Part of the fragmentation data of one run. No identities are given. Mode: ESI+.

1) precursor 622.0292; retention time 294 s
**BIG PEAKS** 622.0302
**MID-SIZE PEAKS** 540.0037
**SMALL PEAKS** 269.9396, 274.9361, 287.9497, 289.9420, 290.9330, 291.9427, 329.9655, 331.9552, 333.9485, 351.9591, 352.9500, 373.9708, 393.9716, 413.9753, 415.9675, 455.9897, 475.9944, 477.9881, 541.0018, 558.0146

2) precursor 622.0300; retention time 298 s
**BIG PEAKS** 622.0295
**MID-SIZE PEAKS** 540.0056
**SMALL PEAKS** 125.9919, 189.0923, 267.9438, 269.9434, 287.9538, 289.9446, 290.9324, 291.9417, 331.9559, 351.9672, 373.9699, 393.9694, 413.9775, 415.9686, 455.9878, 457.9833, 475.9920, 477.9897, 541.0106, 558.0155

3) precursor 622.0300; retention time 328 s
**BIG PEAKS** 622.0292
**MID-SIZE PEAKS** 540.0048
**SMALL PEAKS** 204.9731, 227.9285, 269.9362, 287.9492, 289.9452, 290.9293, 311.9552, 331.9580, 333.9491, 349.9669, 351.9679, 393.9695, 413.9764, 415.9738, 455.9899, 457.9837, 475.9914, 477.9886, 541.0123, 558.0173

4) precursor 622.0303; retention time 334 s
**BIG PEAKS** 622.0294
**MID-SIZE PEAKS** 540.0059
**SMALL PEAKS** 204.9773, 247.9338, 269.9458, 274.9352, 289.9495, 290.9262, 291.9487, 331.9570, 351.9635, 353.9563, 393.9699, 413.9769, 415.9705, 455.9896, 457.9800, 475.9891, 477.9889, 541.0075, 558.0149, 559.0181

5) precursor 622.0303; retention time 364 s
**BIG PEAKS** 622.0294
**MID-SIZE PEAKS** 540.0023
**SMALL PEAKS** 229.9269, 269.9373, 274.9351, 289.9540, 290.9268, 309.9545, 311.9476, 329.9635, 331.9576, 351.9637, 391.9663, 393.9705, 413.9767, 415.9692, 455.9879, 457.9825, 475.9949, 477.9894, 541.0085, 558.0156

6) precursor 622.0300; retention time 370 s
**BIG PEAKS** 622.0292
**MID-SIZE PEAKS** 540.0051
**SMALL PEAKS** 240.1739, 247.9345, 269.9379, 274.9382, 287.9521, 289.9439, 331.9570, 349.9662, 391.9813, 393.9695, 395.9686, 413.9744, 415.9676, 437.1859, 455.9903, 475.9953, 477.9883, 478.9800, 541.0123, 558.0158

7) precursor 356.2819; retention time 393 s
**BIG PEAKS** 142.0878, 310.2763
**MID-SIZE PEAKS** 311.2801
**SMALL PEAKS** 96.0812, 98.0597, 124.0772, 143.0876, 170.0835, 312.2858, 356.2824

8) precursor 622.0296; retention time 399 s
**BIG PEAKS** 622.0300
**MID-SIZE PEAKS** 540.0042
**SMALL PEAKS** 245.9400, 267.9489, 269.9434, 287.9518, 289.9480, 290.9393, 331.9539, 351.9639, 352.9449, 353.9579, 393.9690, 413.9716, 415.9736, 455.9843, 457.9814, 475.9947, 477.9902, 478.9827, 541.0104, 558.0128

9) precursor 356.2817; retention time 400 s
**BIG PEAKS** 142.0882, 310.2767
**MID-SIZE PEAKS** 96.0811, 311.2792
**SMALL PEAKS** 124.0761, 356.2863

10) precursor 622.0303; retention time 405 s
**BIG PEAKS** 622.0296
**MID-SIZE PEAKS** 540.0068
**SMALL PEAKS** 245.9387, 267.9447, 274.9311, 287.9507, 289.9496, 290.9285, 311.9577, 331.9562, 333.9505, 351.9614, 373.9647, 393.9707, 413.9790, 415.9745, 455.9875, 457.9818, 475.9947, 477.9879, 541.0049, 558.0115

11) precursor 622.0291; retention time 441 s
**BIG PEAKS** 622.0288
**MID-SIZE PEAKS** 540.0036
**SMALL PEAKS** 125.9956, 245.9410, 269.9411, 287.9506, 289.9479, 290.9314, 292.9305, 311.9511, 331.9574, 351.9598, 393.9707, 413.9734, 415.9760, 455.9877, 457.9796, 475.9891, 477.9889, 478.9816, 541.0037, 558.0135

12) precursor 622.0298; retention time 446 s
**BIG PEAKS** 622.0300
**MID-SIZE PEAKS** 540.0057
**SMALL PEAKS** 125.9948, 269.9358, 274.9322, 287.9429, 289.9483, 292.9310, 309.9524, 331.9548, 333.9503, 351.9607, 393.9708, 411.9821, 413.9763, 415.9724, 455.9860, 457.9871, 475.9921, 477.9890, 541.0117, 558.0187

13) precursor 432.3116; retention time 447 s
**BIG PEAKS** 218.1205, 386.3058
**MID-SIZE PEAKS** 172.1149, 200.1100, 246.1145, 387.3082
**SMALL PEAKS** 91.0568, 99.0418, 114.0552, 117.0742, 119.0766, 120.0829, 133.0666, 173.1196, 182.0980, 201.1120, 219.1230, 247.1194, 264.1257, 284.2613, 388.3129, 432.3112

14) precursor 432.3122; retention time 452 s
**BIG PEAKS** 218.1202, 386.3062
**MID-SIZE PEAKS** 172.1145, 200.1094, 387.3099
**SMALL PEAKS** 91.0560, 119.0762, 120.0830, 173.1191, 182.0995, 201.1109, 219.1243, 246.1147, 264.1241, 284.2596, 388.3113, 432.3107

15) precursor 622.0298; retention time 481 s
**BIG PEAKS** 622.0285
**MID-SIZE PEAKS** 540.0030
**SMALL PEAKS** 269.9383, 274.9317, 287.9554, 289.9423, 290.9285, 291.9404, 331.9549, 349.1794, 351.9605, 353.9576, 393.9707, 411.9758, 413.9784, 415.9710, 455.9879, 456.9961, 475.9949, 477.9884, 541.0090, 558.0143

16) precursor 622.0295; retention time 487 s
**BIG PEAKS** 622.0291
**MID-SIZE PEAKS** 540.0046
**SMALL PEAKS** 248.9189, 289.9487, 290.9311, 291.9423, 297.2444, 329.9620, 331.9540, 351.9608, 393.9709, 413.9777, 415.9736, 455.9883, 457.9841, 475.9967, 477.9917, 541.0095, 558.0168

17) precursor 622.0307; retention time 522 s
**BIG PEAKS** 622.0292
**MID-SIZE PEAKS** 540.0039
**SMALL PEAKS** 245.9355, 247.9318, 269.9400, 287.9519, 289.9471, 311.9546, 329.9643, 331.9582, 333.9504, 351.9641, 353.9563, 393.9709, 395.9734, 413.9795, 455.9873, 475.9911, 477.9876, 478.9900, 541.0082, 558.0150

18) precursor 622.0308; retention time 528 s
**BIG PEAKS** 622.0298
**MID-SIZE PEAKS** 540.0049
**SMALL PEAKS** 245.9381, 289.9461, 311.9487, 329.9643, 331.9551, 333.9530, 351.9597, 353.9558, 373.9698, 393.9752, 413.9819, 415.9770, 455.9873, 475.9946, 477.9887, 541.0075, 558.0193

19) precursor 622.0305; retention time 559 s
**BIG PEAKS** 622.0293
**MID-SIZE PEAKS** 540.0042
**SMALL PEAKS** 125.9958, 267.9445, 289.9468, 290.9352, 291.9337, 331.9547, 351.9570, 393.9697, 413.9791, 415.9762, 455.9895, 475.9938, 477.9844, 541.0107, 558.0122, 559.0161

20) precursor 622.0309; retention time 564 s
**BIG PEAKS** 622.0292
**MID-SIZE PEAKS** 540.0051
**SMALL PEAKS** 267.9427, 269.9391, 274.9404, 287.9460, 289.9489, 290.9286, 309.9532, 331.9556, 333.9458, 349.9647, 351.9596, 393.9705, 413.9784, 415.9757, 455.9886, 457.9832, 475.9914, 477.9890, 541.0042, 558.0170

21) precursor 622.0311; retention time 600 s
**BIG PEAKS** 622.0284
**MID-SIZE PEAKS** 540.0020
**SMALL PEAKS** 125.9948, 267.9427, 269.9398, 274.9345, 287.9498, 289.9482, 290.9318, 329.9593, 331.9595, 393.9705, 413.9756, 415.9749, 455.9827, 475.9901, 477.9889, 540.9999, 558.0137

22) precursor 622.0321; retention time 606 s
**BIG PEAKS** 622.0308
**MID-SIZE PEAKS** 540.0046, 619.0954, 620.0954
**SMALL PEAKS** 204.9761, 247.9409, 269.9388, 274.9289, 287.9481, 289.9440, 292.9211, 331.9577, 349.9672, 351.9625, 393.9701, 395.9695, 413.9735, 415.9749, 455.9871, 475.9908, 477.9897, 558.0112

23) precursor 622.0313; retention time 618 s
**BIG PEAKS** 622.0284
**MID-SIZE PEAKS** 540.0048
**SMALL PEAKS** 269.9463, 274.9414, 289.9474, 290.9331, 291.9398, 311.9494, 329.9612, 331.9551, 351.9604, 373.9692, 393.9717, 413.9767, 415.9754, 455.9887, 457.9817, 475.9894, 477.9888, 478.9822, 541.0043, 558.0158

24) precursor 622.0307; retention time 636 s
**BIG PEAKS** 622.0295
**MID-SIZE PEAKS** 540.0038
**SMALL PEAKS** 269.9350, 287.9464, 289.9472, 331.9579, 351.9571, 393.9736, 413.9818, 415.9727, 455.9907, 465.2240, 475.9973, 477.9912, 521.2824, 541.0072, 558.0180

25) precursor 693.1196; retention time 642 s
**BIG PEAKS** 693.1156
**SMALL PEAKS** 223.0660, 225.0491, 234.1514, 299.0627, 300.0673, 301.0624, 357.0672, 401.9818, 402.9824, 415.0384, 416.0233, 417.0301, 418.0391, 418.9959, 420.0011, 420.9870, 551.5016

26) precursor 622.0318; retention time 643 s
**BIG PEAKS** 622.0286
**MID-SIZE PEAKS** 540.0056
**SMALL PEAKS** 269.9377, 274.9353, 287.9490, 289.9485, 290.9282, 331.9562, 349.9637, 351.9683, 353.9561, 373.9674, 393.9738, 395.9710, 413.9769, 415.9736, 455.9851, 475.9915, 477.9901, 478.9793, 541.0013, 558.0179

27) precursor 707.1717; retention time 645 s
**BIG PEAKS** 355.0699, 707.1702
**MID-SIZE PEAKS** 223.0682, 285.0123, 299.0671, 301.0647, 356.0709, 357.0693, 358.0692, 359.0395
**SMALL PEAKS** 224.0663, 225.0515, 281.0565, 282.0569, 286.0137, 287.0096, 300.0659, 341.0220, 343.0164, 360.0300, 361.0293, 373.1008

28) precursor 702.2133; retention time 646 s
**BIG PEAKS** 223.0661, 299.0637, 355.0707, 356.0707, 359.0287
**MID-SIZE PEAKS** 225.0474, 267.0015, 281.0540, 285.0151, 300.0635, 341.0227, 357.0709, 360.0302, 429.0866
**SMALL PEAKS** 207.0350, 224.0682, 282.0501, 286.0151, 342.0261, 361.0334, 371.1086, 430.0842

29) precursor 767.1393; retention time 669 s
**BIG PEAKS** 767.1353
**SMALL PEAKS** 149.0507, 223.0697, 225.0530, 281.0511, 299.0647, 300.0663, 301.0607, 355.0711, 356.0707, 357.0689, 400.9867, 401.9838, 402.9830, 415.0426, 417.0335, 418.9974, 419.9945, 420.9962, 475.9959, 477.0012, 491.0522

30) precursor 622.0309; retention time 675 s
**BIG PEAKS** 622.0278
**MID-SIZE PEAKS** 540.0040
**SMALL PEAKS** 287.9473, 331.9548, 351.9633, 393.9748, 413.9801, 415.9746, 475.9907, 477.9863, 558.0120

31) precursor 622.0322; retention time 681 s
**BIG PEAKS** 622.0283
**MID-SIZE PEAKS** 313.1806, 540.0082
**SMALL PEAKS** 393.9648, 415.9739, 537.3124, 553.3867, 558.0152

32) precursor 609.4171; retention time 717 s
**BIG PEAKS** 609.4134
**SMALL PEAKS** 369.2048, 441.2286

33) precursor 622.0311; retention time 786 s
**BIG PEAKS** 622.0287
**MID-SIZE PEAKS** 540.0045
**SMALL PEAKS** 267.9450, 287.9525, 289.9510, 290.9285, 331.9553, 351.9640, 353.9623, 371.9702, 393.9728, 395.9684, 411.9793, 413.9744, 415.9721, 455.9835, 457.9862, 475.9907, 477.9871, 541.0073, 558.0132

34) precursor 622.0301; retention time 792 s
**BIG PEAKS** 622.0322
**MID-SIZE PEAKS** 540.0045
**SMALL PEAKS** 269.9407, 290.9297, 351.9627, 393.9682, 413.9769, 415.9690, 475.9910, 477.9877, 541.0076, 558.0162

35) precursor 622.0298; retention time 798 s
**BIG PEAKS** 622.0292
**MID-SIZE PEAKS** 540.0060
**SMALL PEAKS** 247.9316, 267.9414, 269.9438, 274.9294, 287.9488, 289.9438, 290.9291, 331.9602, 351.9613, 373.9674, 393.9691, 395.9673, 413.9774, 415.9718, 455.9868, 475.9911, 477.9868, 541.0058, 558.0164, 559.0173

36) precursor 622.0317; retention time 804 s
**BIG PEAKS** 622.0294
**MID-SIZE PEAKS** 540.0029
**SMALL PEAKS** 245.9376, 247.9358, 269.9381, 287.9509, 289.9457, 292.9276, 311.9487, 331.9539, 333.9501, 351.9573, 353.9617, 393.9714, 413.9769, 415.9723, 455.9875, 457.9834, 475.9907, 477.9910, 541.0049, 558.0199

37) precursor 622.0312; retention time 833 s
**BIG PEAKS** 622.0295
**MID-SIZE PEAKS** 540.0031
**SMALL PEAKS** 245.9402, 267.9439, 269.9408, 274.9364, 287.9507, 289.9510, 290.9285, 311.9536, 331.9544, 351.9612, 373.9673, 393.9685, 413.9751, 415.9728, 455.9884, 475.9887, 477.9879, 478.9820, 541.0087, 558.0126

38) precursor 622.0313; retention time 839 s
**BIG PEAKS** 622.0315
**MID-SIZE PEAKS** 540.0068
**SMALL PEAKS** 125.9943, 269.9434, 287.9535, 289.9471, 290.9321, 291.9438, 309.9552, 329.9618, 331.9602, 351.9620, 391.9762, 393.9712, 395.9699, 413.9784, 415.9734, 455.9899, 475.9937, 477.9883, 541.0042, 558.0188

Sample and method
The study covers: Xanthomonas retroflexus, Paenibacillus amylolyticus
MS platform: microTOF LC
Study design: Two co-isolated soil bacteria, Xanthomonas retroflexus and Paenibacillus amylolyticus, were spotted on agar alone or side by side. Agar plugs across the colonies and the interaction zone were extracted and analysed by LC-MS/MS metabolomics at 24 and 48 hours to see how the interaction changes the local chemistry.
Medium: 50% tryptic soy agar
Time: 24 h
Extract: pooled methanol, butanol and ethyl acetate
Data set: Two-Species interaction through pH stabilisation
